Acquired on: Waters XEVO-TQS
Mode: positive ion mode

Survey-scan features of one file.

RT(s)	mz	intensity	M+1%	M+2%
186	362.357	1.3e8	-	-
186	362.294	1.3e8	-	-
186	305.076	1.3e8	-	-
188	305.454	1.3e8	-	-
188	304.887	1.3e8	-	-
188	361.916	1.3e8	-	-
188	361.979	1.3e8	-	-
188	362.168	1.3e8	-	-
188	362.231	1.3e8	-	-
190	362.483	1.3e8	-	-
190	334.567	1.3e8	-	-
194	305.517	1.3e8	-	-
194	362.420	1.3e8	-	-
194	362.042	1.3e8	-	-
194	362.105	1.3e8	-	-
194	358.198	1.3e7	-	-
194	358.072	1.2e7	-	-
196	361.979	1.3e8	-	-
196	362.357	1.3e8	-	-
196	358.387	1.4e7	-	-
198	358.324	1.6e7	-	-
198	358.261	1.4e7	-	-
198	358.513	1.4e7	-	-
198	358.450	1.3e7	-	-
198	358.135	1.3e7	-	-
198	358.009	1.2e7	-	-
198	358.576	1.1e7	-	-
200	362.168	1.3e8	-	-
200	362.231	1.3e8	-	-
200	330.534	2.5e7	-	-
200	330.219	2.4e7	-	-
200	330.408	2.4e7	-	-
200	330.156	2.4e7	66	-
200	330.345	2.4e7	-	-
200	330.282	2.3e7	57	-
200	329.904	1.8e7	-	-
200	329.841	1.7e7	-	-
200	329.778	1.7e7	-	-
200	428.330	1.5e7	-	-
200	428.015	1.5e7	-	-
200	428.267	1.5e7	-	-
200	428.141	1.5e7	-	-
200	428.078	1.5e7	-	-
200	428.393	1.5e7	-	-
200	428.204	1.4e7	-	-
202	329.967	2.0e7	-	-
202	331.228	1.1e7	-	-
204	330.471	2.5e7	-	-
204	330.093	2.2e7	-	-
204	330.030	2.0e7	-	-
204	330.597	1.8e7	-	-
204	331.354	1.2e7	-	-
206	330.723	1.3e7	-	-
206	330.849	1.2e7	-	-
206	331.165	1.2e7	-	-
206	331.039	1.1e7	-	-
208	245.082	1.6e7	-	-
208	244.956	1.5e7	-	-
208	244.704	1.3e7	-	-
210	362.483	1.3e8	-	-
210	487.559	1.3e8	-	-
210	457.693	1.3e8	-	-
210	331.543	8.4e7	-	-
210	245.019	1.4e7	-	-
210	244.893	1.4e7	-	-
210	245.146	1.4e7	-	-
210	244.830	1.3e7	-	-
212	408.608	1.2e7	-	-
214	487.622	1.3e8	-	-
214	375.148	1.3e7	-	-
216	459.709	1.3e8	48	-
216	245.272	1.5e7	-	-
218	240.167	1.3e8	-	-
218	362.546	1.3e8	-	-
218	487.685	1.3e8	38	-
218	366.264	1.5e7	-	-
220	240.293	1.3e8	-	-
220	240.356	1.3e8	-	-
220	240.419	1.3e8	-	-
220	487.748	1.2e8	41	-
220	487.811	9.9e7	51	-
220	459.961	6.9e7	-	-
220	460.465	6.9e7	-	-
220	430.599	1.8e7	-	-
220	366.075	1.7e7	-	-
220	366.390	1.6e7	-	-
220	366.579	1.5e7	-	-
220	366.201	1.5e7	-	-
220	366.327	1.5e7	-	-
222	240.104	1.3e8	-	-
222	240.230	1.3e8	-	-
222	240.041	1.3e8	-	-
222	239.978	1.3e8	-	-
222	239.915	1.3e8	-	-
222	459.898	7.5e7	92	-
222	460.529	6.7e7	-	-
222	487.874	6.6e7	75	-
222	460.087	6.2e7	-	-
222	487.937	6.0e7	85	-
222	488.000	5.2e7	89	-
222	488.063	5.2e7	87	-
222	488.126	5.0e7	81	-
222	472.122	1.6e7	-	-
222	471.870	1.6e7	-	-
222	366.138	1.5e7	-	-
224	305.580	1.3e8	-	-
224	459.772	1.3e8	49	-
224	459.835	9.4e7	70	-
224	460.024	6.4e7	-	-
224	460.150	6.4e7	-	-
224	402.244	5.3e7	39	-
224	402.433	4.9e7	32	-
224	402.118	4.9e7	72	-
224	402.055	4.6e7	-	-
224	401.992	4.2e7	-	-
224	401.929	4.2e7	-	-
224	401.866	3.9e7	-	-
224	401.677	1.9e7	-	-
224	472.185	1.7e7	-	-
224	430.662	1.6e7	-	-
224	403.315	1.6e7	-	-
224	429.780	1.5e7	-	-
224	403.504	1.5e7	-	-
224	472.563	1.5e7	-	-
224	472.500	1.4e7	-	-
224	472.059	1.4e7	-	-
226	457.630	5.8e7	-	-
226	402.370	4.9e7	31	-
226	402.307	4.9e7	36	-
226	402.181	4.7e7	59	-
226	402.496	4.6e7	34	-
226	402.559	4.2e7	39	-
226	387.688	3.9e7	-	-
226	389.011	2.5e7	-	-
226	269.282	2.1e7	-	-
226	408.230	2.1e7	-	-
226	408.041	2.0e7	82	-
226	408.356	2.0e7	-	-
226	407.978	2.0e7	-	-
226	408.293	2.0e7	-	-
226	403.378	1.6e7	-	-
226	472.248	1.6e7	-	-
226	472.311	1.6e7	-	-
226	403.441	1.6e7	-	-
226	471.933	1.5e7	-	-
226	471.996	1.5e7	-	-
228	240.419	1.3e8	-	-
228	267.643	2.6e7	-	-
228	408.167	2.1e7	-	-
228	408.104	2.1e7	-	-
228	408.419	2.1e7	-	-
228	408.482	1.9e7	-	-
228	407.915	1.9e7	-	-
228	407.852	1.8e7	-	-
228	472.374	1.7e7	-	-
228	407.726	1.6e7	-	-
228	407.789	1.6e7	-	-
228	403.252	1.5e7	-	-
228	374.770	1.4e7	-	-
230	303.627	1.3e8	-	-
230	240.482	1.3e8	-	-
230	239.852	1.3e8	-	-
230	239.915	1.3e8	-	-
230	388.003	8.3e7	-	-
230	388.066	8.2e7	-	-
230	387.877	7.3e7	-	-
230	387.814	6.6e7	-	-
230	326.249	5.8e7	-	-
230	326.312	5.7e7	-	-
230	326.186	5.6e7	-	-
230	326.123	5.4e7	-	-
230	326.060	5.3e7	-	-
230	325.934	5.0e7	-	-
230	325.871	5.0e7	-	-
230	362.987	2.6e7	-	-
232	362.672	1.2e8	-	-
232	388.318	9.1e7	33	-
232	388.381	8.8e7	31	-
232	388.129	8.7e7	67	-
232	388.444	8.7e7	31	-
232	388.192	8.7e7	54	-
232	388.255	8.7e7	40	-
232	388.507	8.0e7	-	-
232	387.940	7.6e7	-	-
232	388.570	6.9e7	37	-
232	362.735	6.4e7	-	-
232	326.375	5.4e7	-	-
232	268.589	5.4e7	38	-
232	325.997	5.3e7	-	-
232	387.751	5.3e7	-	-
232	325.808	4.4e7	-	-
232	362.798	4.2e7	61	-
232	325.745	3.6e7	-	-
232	362.861	3.3e7	71	-
232	389.452	2.8e7	-	-
232	389.326	2.7e7	-	-
232	389.389	2.7e7	-	-
232	363.176	2.5e7	-	-
232	389.515	2.4e7	-	-
232	363.554	2.3e7	-	-
232	389.578	2.3e7	-	-
232	363.491	2.3e7	-	-
232	363.428	2.3e7	-	-
232	359.521	2.3e7	-	-
232	363.050	2.2e7	-	-
232	325.682	2.0e7	-	-
234	362.609	1.3e8	-	-
234	334.630	1.3e8	27	-
234	268.085	9.3e7	-	-
234	91.238	8.1e7	-	-
234	90.860	7.9e7	-	-
234	268.526	7.7e7	26	-
234	90.734	7.3e7	-	-
234	90.671	6.9e7	-	-
234	91.301	6.7e7	-	-
234	240.671	6.5e7	-	-
234	90.608	6.0e7	-	-
234	267.706	5.5e7	-	-
234	240.734	5.0e7	-	-
234	241.175	4.4e7	-	-
234	90.545	4.3e7	-	-
234	240.860	3.8e7	-	-
234	239.600	3.1e7	-	-
234	362.924	3.0e7	-	-
234	363.113	2.3e7	-	-
234	269.408	2.2e7	-	-
234	269.345	2.2e7	-	-
236	240.545	1.3e8	33	-
236	268.211	1.0e8	29	-
236	268.274	9.9e7	23	-
236	268.400	9.7e7	20	-
236	268.337	9.6e7	22	-
236	268.148	9.3e7	37	-
236	268.463	9.2e7	21	-
236	240.608	9.1e7	48	-
236	268.022	9.0e7	-	-
236	91.175	8.8e7	-	-
236	267.959	8.5e7	-	-
236	267.896	8.3e7	-	-
236	91.112	8.1e7	-	-
236	267.833	8.0e7	-	-
236	267.769	7.0e7	-	-
236	91.364	4.2e7	-	-
236	240.923	3.8e7	-	-
236	335.072	3.6e7	-	-
236	335.008	3.5e7	-	-
236	335.576	2.6e7	-	-
236	269.219	2.2e7	-	-
236	269.471	1.9e7	-	-
236	269.534	1.5e7	-	-
238	303.627	1.3e8	-	-
238	239.726	1.3e8	-	-
238	334.693	1.2e8	31	-
238	91.049	8.5e7	-	-
238	90.797	7.6e7	-	-
238	334.819	5.6e7	66	-
238	241.301	4.6e7	-	-
238	241.364	4.6e7	-	-
238	241.238	4.4e7	-	-
238	334.882	4.4e7	-	-
238	335.387	3.9e7	-	-
238	335.450	3.5e7	-	-
238	334.945	3.4e7	-	-
238	335.513	3.2e7	-	-
238	269.156	2.3e7	-	-
240	239.663	1.0e8	-	-
240	90.986	8.4e7	-	-
240	334.756	8.1e7	48	-
240	90.923	8.0e7	-	-
240	305.895	5.7e7	-	-
240	240.986	4.1e7	-	-
240	212.438	4.1e7	-	-
240	211.870	4.0e7	-	-
240	240.797	3.9e7	-	-
240	241.490	3.7e7	-	-
240	212.501	3.5e7	-	-
240	211.744	3.2e7	-	-
240	241.553	2.6e7	-	-
240	211.681	2.5e7	-	-
240	363.239	2.4e7	-	-
240	331.480	2.1e7	-	-
240	363.617	1.7e7	-	-
240	331.417	1.4e7	-	-
242	459.331	1.3e8	-	-
242	459.268	1.3e8	-	-
242	239.789	1.3e8	-	-
242	303.564	7.5e7	-	-
242	306.084	5.8e7	58	-
242	306.021	5.6e7	-	-
242	305.958	5.3e7	-	-
242	212.311	4.8e7	-	-
242	212.248	4.7e7	-	-
242	211.996	4.6e7	-	-
242	212.375	4.5e7	-	-
242	212.059	4.4e7	46	-
242	211.933	4.4e7	-	-
242	212.185	4.3e7	-	-
242	241.427	4.1e7	-	-
242	211.807	3.6e7	-	-
244	459.520	1.3e8	-	-
244	459.205	1.3e8	-	-
244	459.079	1.3e8	-	-
244	458.953	1.3e8	-	-
244	458.890	1.3e8	-	-
244	305.706	1.1e8	53	-
244	306.336	5.8e7	-	-
244	212.122	4.7e7	-	-
244	374.329	3.2e7	43	-
244	374.077	3.2e7	-	-
244	374.392	3.1e7	-	-
244	374.140	3.1e7	65	-
244	373.888	2.9e7	-	-
244	373.951	2.9e7	-	-
244	374.518	2.9e7	-	-
244	374.581	2.5e7	-	-
244	373.825	2.5e7	-	-
244	347.233	2.0e7	-	-
244	373.699	1.8e7	-	-
244	375.337	1.6e7	-	-
246	305.643	1.3e8	43	-
246	305.769	8.0e7	-	-
246	305.832	6.6e7	-	-
246	345.910	5.9e7	-	-
246	306.273	5.9e7	-	-
246	345.847	5.7e7	-	-
246	306.399	5.7e7	-	-
246	306.462	5.5e7	-	-
246	346.540	5.3e7	37	-
246	306.525	4.4e7	-	-
246	374.203	3.5e7	-	-
246	374.266	3.2e7	-	-
246	374.455	3.1e7	-	-
246	345.658	3.1e7	-	-
246	374.014	2.9e7	-	-
246	373.762	2.3e7	-	-
246	347.296	2.1e7	-	-
248	459.583	1.3e8	-	-
248	485.795	1.3e8	-	-
248	359.584	1.1e8	-	-
248	346.288	7.2e7	28	-
248	346.351	6.9e7	28	-
248	346.225	6.9e7	32	-
248	346.414	6.9e7	26	-
248	346.477	6.7e7	27	-
248	346.099	6.6e7	58	-
248	346.036	6.6e7	-	-
248	346.162	6.5e7	42	-
248	345.973	6.5e7	-	-
248	345.784	5.1e7	-	-
248	345.721	4.3e7	-	-
248	347.170	2.0e7	-	-
248	368.280	2.0e7	-	-
248	330.534	2.0e7	-	-
248	317.679	1.9e7	-	-
248	368.091	1.9e7	-	-
248	347.422	1.9e7	-	-
250	303.627	1.3e8	-	-
250	318.309	3.0e7	-	-
250	318.057	2.9e7	-	-
250	318.435	2.5e7	-	-
250	317.931	2.5e7	-	-
250	317.994	2.4e7	-	-
250	375.842	2.1e7	-	-
250	375.779	2.0e7	-	-
250	347.359	2.0e7	-	-
250	368.406	1.9e7	-	-
250	368.217	1.8e7	-	-
252	486.803	1.3e8	-	-
252	347.674	3.6e7	-	-
252	318.120	2.9e7	-	-
252	318.183	2.8e7	-	-
252	318.246	2.8e7	-	-
252	318.372	2.7e7	-	-
252	376.409	2.5e7	-	-
252	376.346	2.5e7	-	-
252	376.031	2.5e7	-	-
252	376.472	2.5e7	-	-
252	376.094	2.4e7	-	-
252	347.611	2.4e7	-	-
252	376.220	2.4e7	-	-
252	375.968	2.4e7	-	-
252	317.868	2.3e7	-	-
252	318.498	2.2e7	-	-
252	317.805	2.2e7	-	-
252	375.905	2.2e7	-	-
252	368.154	2.1e7	-	-
252	376.535	2.1e7	-	-
252	317.742	2.0e7	-	-
252	330.219	1.8e7	-	-
252	367.965	1.6e7	-	-
254	459.016	1.3e8	-	-
254	348.368	5.8e7	-	-
254	348.431	5.6e7	-	-
254	348.494	5.4e7	-	-
254	347.864	4.7e7	-	-
254	347.800	4.5e7	-	-
254	348.557	4.3e7	-	-
254	347.737	4.3e7	-	-
254	358.387	3.2e7	-	-
254	358.261	3.2e7	-	-
